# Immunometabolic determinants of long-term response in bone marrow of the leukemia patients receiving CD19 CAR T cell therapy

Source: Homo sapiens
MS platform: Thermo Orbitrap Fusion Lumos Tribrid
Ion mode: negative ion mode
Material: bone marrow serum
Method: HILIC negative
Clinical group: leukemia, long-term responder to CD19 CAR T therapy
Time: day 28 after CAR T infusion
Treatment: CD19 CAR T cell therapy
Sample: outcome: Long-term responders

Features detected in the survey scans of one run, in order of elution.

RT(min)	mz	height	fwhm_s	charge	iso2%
0.03	248.9733	6.7e5	1	-	-
0.03	187.0071	1.0e5	3	-	-
0.03	132.8678	9.6e4	3	-	-
0.03	290.0883	9.2e4	2	-	-
0.03	123.9020	8.5e4	11	-	-
0.03	88.9880	8.1e4	14	-	-
0.03	227.9006	6.8e4	2	-	-
0.04	146.9659	1.2e6	3	-	-
0.04	290.9687	4.3e5	4	-	-
0.04	101.0608	4.3e5	3	-	-
0.04	245.9837	4.2e5	26	-	-
0.04	75.0087	3.4e5	49	-	-
0.04	257.9472	3.2e5	6	-	-
0.04	305.0820	3.0e5	2	-	-
0.04	157.1234	3.0e5	3	-	-
0.04	341.9661	2.6e5	30	1	-
0.04	191.0198	2.5e5	43	-	-
0.04	121.0444	2.2e5	26	-	-
0.04	213.0557	2.0e5	2	-	-
0.04	161.9136	2.0e5	5	-	-
0.04	199.1703	1.9e5	5	-	-
0.04	87.0451	1.8e5	4	-	-
0.04	356.1716	1.6e5	47	-	-
0.04	137.0244	1.5e5	49	-	-
0.04	115.0764	1.2e5	4	-	-
0.04	88.0040	1.2e5	7	-	-
0.04	271.9630	1.2e5	17	-	-
0.04	116.0353	9.6e4	6	-	-
0.04	244.9759	9.3e4	4	-	-
0.04	432.9539	8.8e4	15	-	-
0.04	389.2910	8.5e4	5	-	-
0.04	205.1597	8.1e4	2	-	-
0.04	368.2419	7.5e4	2	-	-
0.04	128.0353	7.5e4	6	-	-
0.04	299.9578	7.4e4	6	-	-
0.05	227.2017	1.1e6	3	1	-
0.05	121.0295	7.3e5	49	-	-
0.05	269.2486	7.1e5	5	1	-
0.05	365.2674	6.7e5	6	1	-
0.05	337.2362	5.6e5	4	1	-
